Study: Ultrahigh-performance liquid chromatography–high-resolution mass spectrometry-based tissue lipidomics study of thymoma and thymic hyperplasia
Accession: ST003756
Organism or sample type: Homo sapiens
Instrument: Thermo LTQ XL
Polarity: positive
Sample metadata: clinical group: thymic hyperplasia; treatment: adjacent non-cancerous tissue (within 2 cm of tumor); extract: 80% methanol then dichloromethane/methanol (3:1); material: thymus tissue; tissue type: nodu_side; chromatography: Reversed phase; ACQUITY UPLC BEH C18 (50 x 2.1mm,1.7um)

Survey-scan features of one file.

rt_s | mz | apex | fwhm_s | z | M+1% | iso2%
11 | 118.086 | 1.0e5 | 11 | - | - | -
13 | 132.102 | 8.4e4 | 12 | - | - | -
16 | 174.160 | 9.4e4 | 10 | - | - | -
16 | 103.131 | 4.2e4 | 18 | - | - | -
19 | 384.357 | 1.3e4 | 15 | 1 | 24 | -
19 | 384.360 | 1.3e4 | 13 | 1 | 25 | -
26 | 767.688 | 4.8e4 | 4 | 1 | 38 | -
26 | 958.719 | 2.6e4 | 4 | - | - | -
26 | 382.332 | 2.1e4 | 9 | - | - | -
26 | 675.676 | 1.9e4 | 4 | - | - | -
26 | 1198.150 | 5.6e4 | 3 | - | - | -
26 | 725.402 | 3.7e4 | 4 | - | - | -
26 | 769.398 | 3.6e4 | 3 | - | - | -
26 | 1197.899 | 2.8e4 | 4 | - | - | -
26 | 412.378 | 1.7e4 | 9 | - | - | -
27 | 422.302 | 5.7e4 | 11 | - | - | -
27 | 789.670 | 4.7e4 | 3 | - | - | -
27 | 522.201 | 1.5e4 | 5 | - | - | -
28 | 129.066 | 3.8e4 | 4 | - | - | -
28 | 729.413 | 1.3e4 | 5 | - | - | -
29 | 344.228 | 9.4e4 | 8 | - | - | -
29 | 358.201 | 9.3e4 | 6 | 1 | 24 | -
29 | 388.254 | 8.4e4 | 6 | - | - | -
29 | 246.170 | 7.8e4 | 5 | - | - | -
29 | 432.279 | 6.6e4 | 7 | - | - | -
29 | 218.139 | 6.2e4 | 4 | - | - | -
29 | 232.155 | 5.6e4 | 4 | - | - | -
29 | 476.305 | 4.8e4 | 5 | - | - | -
29 | 525.286 | 3.1e4 | 5 | - | - | -
29 | 229.155 | 3.0e4 | 5 | - | - | -
29 | 133.080 | 2.7e4 | 5 | - | - | -
29 | 196.865 | 2.7e4 | 5 | - | - | -
29 | 388.259 | 2.5e4 | 4 | - | - | -
29 | 564.357 | 1.9e4 | 5 | - | - | -
29 | 608.385 | 1.8e4 | 6 | - | - | -
30 | 437.234 | 1.0e5 | 5 | - | - | -
30 | 162.149 | 9.2e4 | 4 | - | - | -
30 | 481.261 | 8.1e4 | 5 | - | - | -
30 | 143.048 | 7.8e4 | 9 | - | - | -
30 | 140.903 | 5.9e4 | 4 | - | - | -
30 | 150.932 | 4.4e4 | 5 | - | - | -
30 | 206.894 | 4.2e4 | 5 | - | - | -
30 | 208.891 | 3.2e4 | 4 | - | - | -
30 | 569.313 | 2.8e4 | 4 | - | - | -
30 | 245.180 | 2.8e4 | 3 | - | - | -
30 | 241.155 | 2.6e4 | 6 | - | - | -
30 | 198.862 | 2.6e4 | 5 | - | - | -
30 | 422.308 | 2.4e4 | 8 | - | - | -
30 | 256.176 | 2.3e4 | 9 | - | - | -
30 | 527.156 | 2.3e4 | 5 | - | - | -
30 | 629.312 | 2.1e4 | 4 | - | - | -
30 | 338.328 | 1.6e4 | 6 | - | - | -
30 | 150.105 | 1.4e4 | 4 | - | - | -
31 | 200.069 | 1.0e5 | 3 | - | - | -
31 | 138.906 | 9.7e4 | 4 | - | - | -
31 | 154.881 | 6.9e4 | 4 | - | - | -
31 | 172.094 | 6.4e4 | 5 | - | - | -
31 | 217.104 | 6.3e4 | 4 | - | - | -
31 | 160.133 | 6.0e4 | 8 | - | - | -
31 | 280.092 | 5.7e4 | 5 | - | - | -
31 | 226.106 | 4.3e4 | 4 | - | - | -
31 | 156.878 | 4.1e4 | 5 | - | - | -
31 | 123.971 | 4.0e4 | 5 | - | - | -
31 | 520.331 | 3.9e4 | 6 | - | - | -
31 | 218.920 | 3.6e4 | 6 | - | - | -
31 | 300.884 | 3.3e4 | 5 | - | - | -
31 | 585.286 | 3.1e4 | 7 | - | - | -
31 | 291.070 | 3.1e4 | 4 | - | - | -
31 | 284.910 | 2.8e4 | 6 | - | - | -
31 | 294.939 | 2.6e4 | 5 | - | - | -
31 | 227.945 | 2.6e4 | 6 | - | - | -
31 | 130.097 | 2.6e4 | 5 | - | - | -
31 | 164.029 | 2.5e4 | 6 | - | - | -
31 | 966.384 | 1.8e4 | 4 | - | - | -
31 | 214.836 | 1.7e4 | 4 | - | - | -
31 | 241.599 | 1.3e4 | 4 | - | - | -
31 | 238.842 | 1.2e4 | 5 | - | - | -
32 | 176.066 | 9.4e4 | 4 | - | - | -
32 | 300.202 | 7.7e4 | 8 | - | - | -
32 | 222.868 | 7.4e4 | 4 | - | - | -
32 | 137.071 | 7.4e4 | 8 | - | - | -
32 | 130.159 | 7.0e4 | 7 | - | - | -
32 | 185.960 | 6.8e4 | 5 | - | - | -
32 | 541.261 | 6.8e4 | 7 | 1 | 23 | -
32 | 146.117 | 6.1e4 | 9 | - | - | -
32 | 169.059 | 4.7e4 | 8 | - | - | -
32 | 248.871 | 4.1e4 | 4 | - | - | -
32 | 284.220 | 3.9e4 | 4 | - | - | -
32 | 167.090 | 3.3e4 | 10 | - | - | -
32 | 208.131 | 3.2e4 | 3 | - | - | -
32 | 210.050 | 3.0e4 | 5 | - | - | -
32 | 134.019 | 2.9e4 | 5 | - | - | -
32 | 297.194 | 2.7e4 | 5 | - | - | -
32 | 154.072 | 2.7e4 | 7 | - | - | -
32 | 194.115 | 2.6e4 | 5 | - | - | -
32 | 310.912 | 2.4e4 | 4 | - | - | -
32 | 207.014 | 2.4e4 | 8 | - | - | -
32 | 313.167 | 2.3e4 | 6 | - | - | -
32 | 432.285 | 2.3e4 | 7 | - | - | -
32 | 224.865 | 2.3e4 | 5 | - | - | -
